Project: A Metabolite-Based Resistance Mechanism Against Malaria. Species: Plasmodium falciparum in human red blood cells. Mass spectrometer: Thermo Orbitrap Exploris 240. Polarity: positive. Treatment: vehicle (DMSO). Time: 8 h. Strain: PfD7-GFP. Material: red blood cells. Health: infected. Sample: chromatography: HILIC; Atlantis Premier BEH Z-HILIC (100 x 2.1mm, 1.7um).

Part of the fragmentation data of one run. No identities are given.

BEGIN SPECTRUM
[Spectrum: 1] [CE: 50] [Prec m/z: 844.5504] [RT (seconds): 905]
Ion m/z  I(rel)
672.3601  1.00
END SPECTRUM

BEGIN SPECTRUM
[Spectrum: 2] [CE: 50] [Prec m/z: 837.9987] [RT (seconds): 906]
Ion m/z  I(rel)
110.0715  1.00
228.4202  0.64
295.4406  0.51
233.1630  0.46
183.1218  0.43
99.2376  0.42
END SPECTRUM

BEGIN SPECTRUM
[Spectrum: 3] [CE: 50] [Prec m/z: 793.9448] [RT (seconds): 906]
Ion m/z  I(rel)
110.0709  1.00
562.5428  0.68
482.0114  0.67
128.1104  0.63
343.7900  0.61
END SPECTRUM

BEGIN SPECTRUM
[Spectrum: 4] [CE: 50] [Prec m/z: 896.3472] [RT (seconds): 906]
Ion m/z  I(rel)
767.4539  1.00
887.5504  0.83
END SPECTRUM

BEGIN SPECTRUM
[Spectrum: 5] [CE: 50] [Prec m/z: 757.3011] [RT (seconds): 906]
Ion m/z  I(rel)
654.3617  1.00
637.3333  0.58
754.3549  0.53
553.3099  0.52
467.1898  0.49
749.4176  0.39
418.6931  0.27
END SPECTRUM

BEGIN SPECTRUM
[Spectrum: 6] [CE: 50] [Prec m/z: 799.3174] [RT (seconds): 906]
Ion m/z  I(rel)
767.4507  1.00
497.2149  0.77
440.8849  0.71
END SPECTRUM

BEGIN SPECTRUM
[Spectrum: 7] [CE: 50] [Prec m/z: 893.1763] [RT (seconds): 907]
Ion m/z  I(rel)
889.3321  1.00
830.1874  0.91
767.4415  0.81
637.3163  0.71
END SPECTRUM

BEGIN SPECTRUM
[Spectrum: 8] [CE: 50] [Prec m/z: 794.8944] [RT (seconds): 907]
Ion m/z  I(rel)
228.4216  1.00
479.7758  0.84
199.0462  0.82
186.1250  0.79
171.4895  0.78
128.5043  0.73
142.6805  0.63
END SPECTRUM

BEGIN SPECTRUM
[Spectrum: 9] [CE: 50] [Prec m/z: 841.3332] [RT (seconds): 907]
Ion m/z  I(rel)
654.3585  1.00
767.4385  0.90
467.1906  0.45
553.3097  0.38
768.4451  0.38
524.2471  0.33
655.3607  0.32
656.3677  0.30
637.3247  0.27
820.4868  0.26
620.8528  0.25
749.4424  0.24
772.4222  0.23
773.4258  0.22
END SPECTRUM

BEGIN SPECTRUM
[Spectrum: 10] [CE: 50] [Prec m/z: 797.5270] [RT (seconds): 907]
Ion m/z  I(rel)
654.3611  1.00
767.4458  0.75
772.4352  0.60
795.3964  0.49
637.3248  0.45
749.4415  0.44
792.4243  0.35
467.1825  0.35
400.1614  0.34
635.3467  0.29
777.4130  0.28
441.1918  0.27
739.4203  0.27
724.3988  0.26
END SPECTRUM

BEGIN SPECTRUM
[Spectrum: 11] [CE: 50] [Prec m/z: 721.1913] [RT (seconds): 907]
Ion m/z  I(rel)
458.4124  1.00
END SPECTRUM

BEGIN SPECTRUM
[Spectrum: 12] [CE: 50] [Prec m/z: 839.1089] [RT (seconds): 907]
Ion m/z  I(rel)
110.0714  1.00
129.1020  0.54
120.0809  0.44
116.8547  0.31
136.0761  0.28
519.0713  0.26
END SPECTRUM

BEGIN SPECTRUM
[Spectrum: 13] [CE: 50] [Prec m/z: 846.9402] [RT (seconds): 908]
Ion m/z  I(rel)
727.7806  1.00
405.1835  0.91
END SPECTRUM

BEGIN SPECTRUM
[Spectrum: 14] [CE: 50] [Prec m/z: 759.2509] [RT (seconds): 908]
Ion m/z  I(rel)
613.4565  1.00
END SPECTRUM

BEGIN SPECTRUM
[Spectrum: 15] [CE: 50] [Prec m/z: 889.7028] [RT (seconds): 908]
Ion m/z  I(rel)
542.6794  1.00
END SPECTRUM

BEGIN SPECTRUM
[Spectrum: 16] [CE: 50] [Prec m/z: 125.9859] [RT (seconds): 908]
Ion m/z  I(rel)
108.0450  1.00
84.9596  0.57
72.9924  0.38
61.0008  0.36
END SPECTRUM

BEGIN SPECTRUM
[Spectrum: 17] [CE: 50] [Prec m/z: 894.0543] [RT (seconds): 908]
Ion m/z  I(rel)
654.3567  1.00
778.4240  0.58
475.2885  0.50
END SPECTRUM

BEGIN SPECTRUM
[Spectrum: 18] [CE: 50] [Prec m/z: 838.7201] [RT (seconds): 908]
Ion m/z  I(rel)
110.0715  1.00
120.0807  0.54
129.1021  0.50
547.2402  0.40
END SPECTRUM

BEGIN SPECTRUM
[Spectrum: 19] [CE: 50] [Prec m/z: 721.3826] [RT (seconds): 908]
Ion m/z  I(rel)
719.3872  1.00
616.5064  0.74
END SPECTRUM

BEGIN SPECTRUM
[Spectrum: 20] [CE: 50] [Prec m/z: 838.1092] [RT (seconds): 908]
Ion m/z  I(rel)
110.0714  1.00
120.0804  0.67
152.0224  0.47
135.0910  0.45
END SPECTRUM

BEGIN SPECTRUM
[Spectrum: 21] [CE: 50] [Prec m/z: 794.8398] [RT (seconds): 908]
Ion m/z  I(rel)
110.0710  1.00
135.3310  0.93
207.9677  0.83
END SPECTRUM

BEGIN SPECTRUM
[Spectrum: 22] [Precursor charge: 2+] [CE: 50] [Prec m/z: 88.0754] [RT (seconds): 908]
Ion m/z  I(rel)
88.0755  1.00
70.0650  0.67
43.0179  0.24
71.0492  0.12
94.1605  0.12
43.0542  0.11
42.0340  0.11
131.8635  0.10
53.2352  0.10
49.8374  0.09
49.7730  0.09
END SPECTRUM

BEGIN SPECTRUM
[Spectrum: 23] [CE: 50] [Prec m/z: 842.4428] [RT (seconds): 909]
Ion m/z  I(rel)
553.3109  1.00
459.2251  0.68
END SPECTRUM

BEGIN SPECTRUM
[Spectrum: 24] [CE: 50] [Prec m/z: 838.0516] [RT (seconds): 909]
Ion m/z  I(rel)
110.0715  1.00
129.1031  0.48
757.5818  0.42
323.9294  0.41
262.0427  0.38
END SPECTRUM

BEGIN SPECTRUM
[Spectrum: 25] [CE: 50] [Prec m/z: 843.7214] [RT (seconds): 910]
Ion m/z  I(rel)
767.4398  1.00
654.3636  0.61
477.2462  0.43
721.1519  0.42
629.5882  0.39
END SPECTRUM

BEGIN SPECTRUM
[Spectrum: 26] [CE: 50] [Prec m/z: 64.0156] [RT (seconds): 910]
Ion m/z  I(rel)
61.3306  1.00
43.4825  0.97
41.6674  0.95
END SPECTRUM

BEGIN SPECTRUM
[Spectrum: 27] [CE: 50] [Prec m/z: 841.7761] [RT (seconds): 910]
Ion m/z  I(rel)
767.4391  1.00
654.3571  0.83
553.3083  0.57
768.4412  0.49
655.3645  0.45
538.2260  0.38
524.2441  0.37
820.4828  0.36
467.1877  0.36
791.4107  0.35
831.4670  0.33
637.3281  0.32
772.9299  0.28
476.2582  0.27
END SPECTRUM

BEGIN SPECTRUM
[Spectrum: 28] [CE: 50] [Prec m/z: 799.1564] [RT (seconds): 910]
Ion m/z  I(rel)
796.2264  1.00
566.3230  0.66
569.3104  0.59
696.2059  0.57
END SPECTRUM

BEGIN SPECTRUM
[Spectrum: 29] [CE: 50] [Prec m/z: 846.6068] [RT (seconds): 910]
Ion m/z  I(rel)
820.8069  1.00
END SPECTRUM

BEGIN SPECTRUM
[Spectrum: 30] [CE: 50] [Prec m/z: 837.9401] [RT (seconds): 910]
Ion m/z  I(rel)
110.0714  1.00
682.7431  0.59
259.0480  0.52
775.6464  0.49
150.1699  0.47
91.0728  0.46
END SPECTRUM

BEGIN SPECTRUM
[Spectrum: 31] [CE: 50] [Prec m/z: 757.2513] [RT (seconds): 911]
Ion m/z  I(rel)
654.3585  1.00
655.3660  0.68
637.3278  0.64
693.3867  0.57
466.2787  0.55
513.2744  0.49
524.2412  0.41
459.4077  0.40
END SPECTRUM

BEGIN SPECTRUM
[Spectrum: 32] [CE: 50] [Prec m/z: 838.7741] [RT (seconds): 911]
Ion m/z  I(rel)
110.0716  1.00
129.1025  0.45
120.0803  0.41
363.9358  0.34
94.0045  0.31
338.4121  0.31
807.0906  0.28
END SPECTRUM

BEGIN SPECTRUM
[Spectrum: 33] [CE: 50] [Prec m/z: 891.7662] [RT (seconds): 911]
Ion m/z  I(rel)
767.4466  1.00
813.4181  1.00
600.2995  0.77
END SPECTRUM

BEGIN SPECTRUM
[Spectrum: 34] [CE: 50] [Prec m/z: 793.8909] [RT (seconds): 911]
Ion m/z  I(rel)
224.3134  1.00
351.9826  0.89
204.4386  0.76
158.7777  0.74
94.9855  0.73
167.3047  0.72
END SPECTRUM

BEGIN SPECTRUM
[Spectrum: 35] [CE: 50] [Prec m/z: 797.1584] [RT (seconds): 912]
Ion m/z  I(rel)
654.3564  1.00
767.4390  0.87
768.4490  0.48
693.3837  0.48
553.3076  0.44
655.3590  0.37
772.4272  0.36
467.1870  0.35
524.2506  0.34
656.3719  0.34
607.3500  0.28
795.4188  0.27
749.4344  0.26
790.6432  0.23
END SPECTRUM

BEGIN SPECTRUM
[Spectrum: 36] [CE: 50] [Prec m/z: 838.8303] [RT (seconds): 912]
Ion m/z  I(rel)
110.0714  1.00
120.0811  0.46
129.1025  0.43
178.0161  0.25
END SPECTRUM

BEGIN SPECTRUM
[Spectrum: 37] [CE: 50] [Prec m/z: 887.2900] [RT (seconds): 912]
Ion m/z  I(rel)
110.0713  1.00
120.0806  0.93
129.1022  0.69
233.0603  0.42
336.9987  0.39
163.0923  0.35
END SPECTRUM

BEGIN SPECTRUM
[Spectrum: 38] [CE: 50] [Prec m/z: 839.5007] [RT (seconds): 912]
Ion m/z  I(rel)
110.0714  1.00
129.1022  0.34
228.4244  0.27
120.0820  0.20
END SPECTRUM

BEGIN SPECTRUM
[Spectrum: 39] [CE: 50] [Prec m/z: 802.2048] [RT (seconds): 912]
Ion m/z  I(rel)
1596.0999  1.00
1036.5386  0.92
821.4786  0.79
END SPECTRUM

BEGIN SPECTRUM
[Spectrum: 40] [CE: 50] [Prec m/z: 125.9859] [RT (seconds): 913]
Ion m/z  I(rel)
108.0444  1.00
84.9593  0.58
104.3850  0.43
END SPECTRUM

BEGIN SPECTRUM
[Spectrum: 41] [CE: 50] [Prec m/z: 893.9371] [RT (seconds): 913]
Ion m/z  I(rel)
889.4685  1.00
893.9370  0.86
654.3564  0.85
END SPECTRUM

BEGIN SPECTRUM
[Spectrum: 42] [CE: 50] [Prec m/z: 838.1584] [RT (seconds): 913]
Ion m/z  I(rel)
110.0712  1.00
203.1245  0.70
687.9905  0.66
122.8727  0.63
167.0941  0.60
120.0809  0.59
239.1950  0.55
END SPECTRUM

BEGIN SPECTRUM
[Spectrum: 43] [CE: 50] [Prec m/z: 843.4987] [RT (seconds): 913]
Ion m/z  I(rel)
654.3558  1.00
607.3511  0.91
833.6895  0.90
553.3069  0.79
END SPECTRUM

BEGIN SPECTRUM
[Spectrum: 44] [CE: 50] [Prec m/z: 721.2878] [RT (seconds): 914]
Ion m/z  I(rel)
483.2732  1.00
END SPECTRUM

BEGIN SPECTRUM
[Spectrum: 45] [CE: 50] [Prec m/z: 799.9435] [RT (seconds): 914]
Ion m/z  I(rel)
799.4350  1.00
4405.8535  0.79
1169.1893  0.77
5002.5742  0.77
END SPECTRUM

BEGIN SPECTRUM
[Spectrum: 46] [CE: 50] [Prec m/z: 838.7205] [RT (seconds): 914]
Ion m/z  I(rel)
110.0714  1.00
120.0806  0.44
129.1015  0.36
96.0643  0.31
612.4883  0.31
END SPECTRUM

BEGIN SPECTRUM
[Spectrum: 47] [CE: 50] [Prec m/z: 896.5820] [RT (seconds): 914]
Ion m/z  I(rel)
654.3564  1.00
706.4052  0.72
END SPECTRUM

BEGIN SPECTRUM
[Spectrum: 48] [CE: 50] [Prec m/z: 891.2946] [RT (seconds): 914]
Ion m/z  I(rel)
654.3519  1.00
767.4456  0.86
820.4821  0.56
768.4480  0.56
553.3082  0.54
655.3614  0.43
400.1611  0.42
637.3389  0.41
866.5049  0.38
773.4211  0.34
524.2437  0.34
813.4258  0.33
750.4314  0.31
445.2086  0.31
END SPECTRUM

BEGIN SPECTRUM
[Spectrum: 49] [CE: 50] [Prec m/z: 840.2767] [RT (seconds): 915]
Ion m/z  I(rel)
629.3232  1.00
572.7531  0.90
END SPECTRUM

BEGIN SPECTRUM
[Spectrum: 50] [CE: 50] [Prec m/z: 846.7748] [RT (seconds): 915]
Ion m/z  I(rel)
767.4440  1.00
846.7825  0.87
828.9155  0.66
699.8872  0.58
620.8471  0.56
END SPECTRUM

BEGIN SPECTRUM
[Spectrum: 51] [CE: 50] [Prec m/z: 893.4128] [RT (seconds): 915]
Ion m/z  I(rel)
841.1933  1.00
773.4225  0.94
END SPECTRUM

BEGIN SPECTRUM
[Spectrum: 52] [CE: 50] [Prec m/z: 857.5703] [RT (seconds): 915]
Ion m/z  I(rel)
3396.0247  1.00
1141.8949  0.93
895.3259  0.92
END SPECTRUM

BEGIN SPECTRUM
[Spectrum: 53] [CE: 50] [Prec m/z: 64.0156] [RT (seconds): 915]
Ion m/z  I(rel)
57.8065  1.00
END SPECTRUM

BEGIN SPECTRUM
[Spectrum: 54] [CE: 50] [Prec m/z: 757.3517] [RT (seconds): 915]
Ion m/z  I(rel)
654.3588  1.00
750.4355  0.39
693.3900  0.39
616.3483  0.37
708.3511  0.36
636.8365  0.32
467.1859  0.28
END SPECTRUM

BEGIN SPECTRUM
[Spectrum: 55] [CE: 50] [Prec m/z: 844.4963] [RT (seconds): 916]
Ion m/z  I(rel)
767.4297  1.00
835.4149  0.84
775.5939  0.78
END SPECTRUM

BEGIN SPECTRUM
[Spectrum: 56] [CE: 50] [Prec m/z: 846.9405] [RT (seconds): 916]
Ion m/z  I(rel)
797.8874  1.00
557.3885  0.98
584.4797  0.91
474.1961  0.84
767.4177  0.79
428.3371  0.78
END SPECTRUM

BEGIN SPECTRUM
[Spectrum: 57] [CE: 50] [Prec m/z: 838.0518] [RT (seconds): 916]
Ion m/z  I(rel)
110.0714  1.00
399.0140  0.52
94.1303  0.49
200.9932  0.48
120.0810  0.48
END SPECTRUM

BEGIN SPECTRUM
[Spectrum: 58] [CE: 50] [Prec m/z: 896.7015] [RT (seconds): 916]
Ion m/z  I(rel)
767.4386  1.00
763.9848  0.61
817.4302  0.59
574.1571  0.53
500.4748  0.51
END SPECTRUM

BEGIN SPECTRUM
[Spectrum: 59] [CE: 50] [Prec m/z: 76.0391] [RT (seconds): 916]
Ion m/z  I(rel)
52.4936  1.00
43.9652  0.98
62.5058  0.94
62.7252  0.91
65.9115  0.87
43.5752  0.84
END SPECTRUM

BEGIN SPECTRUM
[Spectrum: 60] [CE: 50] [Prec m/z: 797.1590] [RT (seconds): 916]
Ion m/z  I(rel)
654.3605  1.00
767.4354  0.74
637.3368  0.42
553.3096  0.31
656.3621  0.31
538.2224  0.31
467.1899  0.29
768.4562  0.26
775.4319  0.24
621.3445  0.24
749.4426  0.23
795.4291  0.21
445.2090  0.20
736.3854  0.19
END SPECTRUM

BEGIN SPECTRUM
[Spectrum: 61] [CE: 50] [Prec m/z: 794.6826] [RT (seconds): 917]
Ion m/z  I(rel)
110.0712  1.00
84.0806  0.74
131.8325  0.68
678.8208  0.59
320.9953  0.55
END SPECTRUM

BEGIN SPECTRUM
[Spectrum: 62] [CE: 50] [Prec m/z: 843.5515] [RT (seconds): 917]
Ion m/z  I(rel)
767.4387  1.00
654.3549  0.96
519.8891  0.71
732.4020  0.69
END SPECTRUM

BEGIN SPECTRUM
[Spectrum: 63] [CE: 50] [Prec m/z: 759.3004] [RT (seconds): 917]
Ion m/z  I(rel)
642.7980  1.00
END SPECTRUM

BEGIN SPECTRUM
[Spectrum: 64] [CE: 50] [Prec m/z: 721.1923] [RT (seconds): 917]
Ion m/z  I(rel)
721.1561  1.00
3264.1667  0.81
3612.7180  0.77
4514.5356  0.73
3545.5864  0.69
1633.0785  0.61
1093.9332  0.60
END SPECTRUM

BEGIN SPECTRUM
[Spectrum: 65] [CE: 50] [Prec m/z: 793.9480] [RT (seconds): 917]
Ion m/z  I(rel)
203.9098  1.00
117.9985  0.95
137.9397  0.89
84.0804  0.86
209.1035  0.85
153.8105  0.79
136.1373  0.78
END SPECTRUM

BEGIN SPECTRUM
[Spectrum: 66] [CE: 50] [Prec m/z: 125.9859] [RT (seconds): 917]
Ion m/z  I(rel)
108.0439  1.00
80.0496  0.65
48.0053  0.52
41.0108  0.52
END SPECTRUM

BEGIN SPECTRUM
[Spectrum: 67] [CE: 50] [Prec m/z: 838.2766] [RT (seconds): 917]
Ion m/z  I(rel)
110.0714  1.00
129.1028  0.43
601.2584  0.41
646.3096  0.38
830.4295  0.31
403.9666  0.28
205.8852  0.28
155.0245  0.26
END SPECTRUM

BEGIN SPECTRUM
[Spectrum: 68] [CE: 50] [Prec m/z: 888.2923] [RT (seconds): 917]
Ion m/z  I(rel)
110.0716  1.00
129.1029  0.51
120.0804  0.42
244.0740  0.30
END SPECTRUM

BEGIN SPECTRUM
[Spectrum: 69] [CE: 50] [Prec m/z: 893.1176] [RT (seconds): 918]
Ion m/z  I(rel)
767.4415  1.00
654.3638  0.75
427.1705  0.60
END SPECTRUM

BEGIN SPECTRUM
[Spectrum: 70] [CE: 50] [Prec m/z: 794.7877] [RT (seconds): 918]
Ion m/z  I(rel)
99.7521  1.00
661.8995  0.94
113.2411  0.90
150.6880  0.87
381.0898  0.82
END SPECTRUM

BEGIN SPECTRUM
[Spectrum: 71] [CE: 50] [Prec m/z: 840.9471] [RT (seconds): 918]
Ion m/z  I(rel)
654.3571  1.00
767.4398  0.68
553.3113  0.48
467.1900  0.35
655.3595  0.30
637.3312  0.29
524.2441  0.28
795.4291  0.28
400.1636  0.28
726.3832  0.25
538.2265  0.23
497.2157  0.23
821.4772  0.22
736.3898  0.22
END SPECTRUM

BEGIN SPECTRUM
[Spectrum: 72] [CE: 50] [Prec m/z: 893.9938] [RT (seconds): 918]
Ion m/z  I(rel)
767.4441  1.00
655.3683  0.77
654.3602  0.69
END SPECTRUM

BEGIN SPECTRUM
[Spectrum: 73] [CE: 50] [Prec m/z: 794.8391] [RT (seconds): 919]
Ion m/z  I(rel)
423.6176  1.00
556.4936  0.87
262.5019  0.82
314.4572  0.78
END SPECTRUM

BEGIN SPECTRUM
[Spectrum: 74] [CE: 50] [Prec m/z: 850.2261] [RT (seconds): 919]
Ion m/z  I(rel)
2070.2009  1.00
914.6981  0.93
1054.6027  0.91
1111.9667  0.89
END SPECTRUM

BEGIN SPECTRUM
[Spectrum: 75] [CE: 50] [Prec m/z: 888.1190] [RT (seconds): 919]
Ion m/z  I(rel)
110.0714  1.00
129.1023  0.50
680.7943  0.22
202.0424  0.19
END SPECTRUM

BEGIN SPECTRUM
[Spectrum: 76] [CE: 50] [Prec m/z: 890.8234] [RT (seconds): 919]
Ion m/z  I(rel)
654.3582  1.00
767.4382  0.95
553.3121  0.53
768.4448  0.48
655.3626  0.42
866.5066  0.38
656.3671  0.33
445.2092  0.31
795.4202  0.31
820.4813  0.30
772.4261  0.27
749.4477  0.26
813.4083  0.26
637.3224  0.25
END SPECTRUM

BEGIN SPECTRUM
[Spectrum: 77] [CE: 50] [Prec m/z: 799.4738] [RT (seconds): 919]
Ion m/z  I(rel)
654.3621  1.00
767.4394  0.80
694.3915  0.78
731.4692  0.74
576.5080  0.69
END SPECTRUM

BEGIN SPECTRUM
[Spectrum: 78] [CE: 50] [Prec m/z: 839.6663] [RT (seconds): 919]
Ion m/z  I(rel)
110.0710  1.00
129.1026  0.22
120.0804  0.19
213.2581  0.16
END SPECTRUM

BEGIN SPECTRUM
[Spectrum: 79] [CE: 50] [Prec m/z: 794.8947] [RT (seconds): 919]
Ion m/z  I(rel)
84.0810  1.00
110.0712  0.82
326.2193  0.74
297.3450  0.66
632.2727  0.65
129.1027  0.62
121.9859  0.61
418.9283  0.60
END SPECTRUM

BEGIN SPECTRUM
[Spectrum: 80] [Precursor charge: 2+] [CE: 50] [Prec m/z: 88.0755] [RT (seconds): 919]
Ion m/z  I(rel)
88.0755  1.00
70.0652  0.55
43.0177  0.20
59.2532  0.12
47.7471  0.11
71.8051  0.11
56.2928  0.11
169.6806  0.10
103.5029  0.10
45.8780  0.10
84.3677  0.10
END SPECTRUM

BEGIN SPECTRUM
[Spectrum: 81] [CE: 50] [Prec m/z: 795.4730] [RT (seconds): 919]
Ion m/z  I(rel)
84.0808  1.00
110.0715  0.79
86.0963  0.60
120.0812  0.48
129.1017  0.42
443.1062  0.42
END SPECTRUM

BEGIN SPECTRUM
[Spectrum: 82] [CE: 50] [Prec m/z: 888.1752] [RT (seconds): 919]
Ion m/z  I(rel)
110.0715  1.00
120.0807  0.47
129.1027  0.37
108.0606  0.24
END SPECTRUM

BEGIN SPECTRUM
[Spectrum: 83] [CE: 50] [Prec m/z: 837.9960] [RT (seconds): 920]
Ion m/z  I(rel)
645.1527  1.00
456.3080  0.95
523.2069  0.95
END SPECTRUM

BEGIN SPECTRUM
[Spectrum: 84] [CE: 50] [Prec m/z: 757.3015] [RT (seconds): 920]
Ion m/z  I(rel)
654.3619  1.00
467.1877  0.48
637.3308  0.48
607.3602  0.37
528.2555  0.32
END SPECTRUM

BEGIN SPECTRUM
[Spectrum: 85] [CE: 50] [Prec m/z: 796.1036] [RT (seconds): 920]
Ion m/z  I(rel)
705.1693  1.00
513.7891  0.98
721.2484  0.98
738.6608  0.98
499.8286  0.98
437.5033  0.96
452.2479  0.96
427.4305  0.95
550.1991  0.94
571.1276  0.92
521.2068  0.90
791.1013  0.88
401.7039  0.88
742.5475  0.88
END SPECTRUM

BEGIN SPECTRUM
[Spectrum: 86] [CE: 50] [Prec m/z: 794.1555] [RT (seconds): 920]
Ion m/z  I(rel)
414.8711  1.00
END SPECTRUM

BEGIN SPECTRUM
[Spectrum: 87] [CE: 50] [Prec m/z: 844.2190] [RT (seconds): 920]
Ion m/z  I(rel)
654.3543  1.00
841.6816  0.76
841.3417  0.73
767.4465  0.68
637.3369  0.61
427.5705  0.60
END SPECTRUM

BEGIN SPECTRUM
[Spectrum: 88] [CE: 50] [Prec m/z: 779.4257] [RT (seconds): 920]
Ion m/z  I(rel)
661.4724  1.00
END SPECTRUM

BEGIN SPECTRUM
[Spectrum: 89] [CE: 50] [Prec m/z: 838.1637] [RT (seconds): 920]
Ion m/z  I(rel)
110.0712  1.00
516.5743  0.38
692.7594  0.31
455.1669  0.30
198.1762  0.30
94.9022  0.27
END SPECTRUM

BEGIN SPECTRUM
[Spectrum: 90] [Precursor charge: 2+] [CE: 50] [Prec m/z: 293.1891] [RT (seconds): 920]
Ion m/z  I(rel)
70.0289  1.00
70.0651  0.86
129.1029  0.54
84.0810  0.48
87.0549  0.47
69.5747  0.43
126.3462  0.41
156.9346  0.39
83.4022  0.38
90.4913  0.37
83.3917  0.37
151.0465  0.35
END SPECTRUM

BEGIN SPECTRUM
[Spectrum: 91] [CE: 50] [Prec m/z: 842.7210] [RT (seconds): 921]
Ion m/z  I(rel)
654.3591  1.00
838.9671  0.90
767.4409  0.80
553.3260  0.71
END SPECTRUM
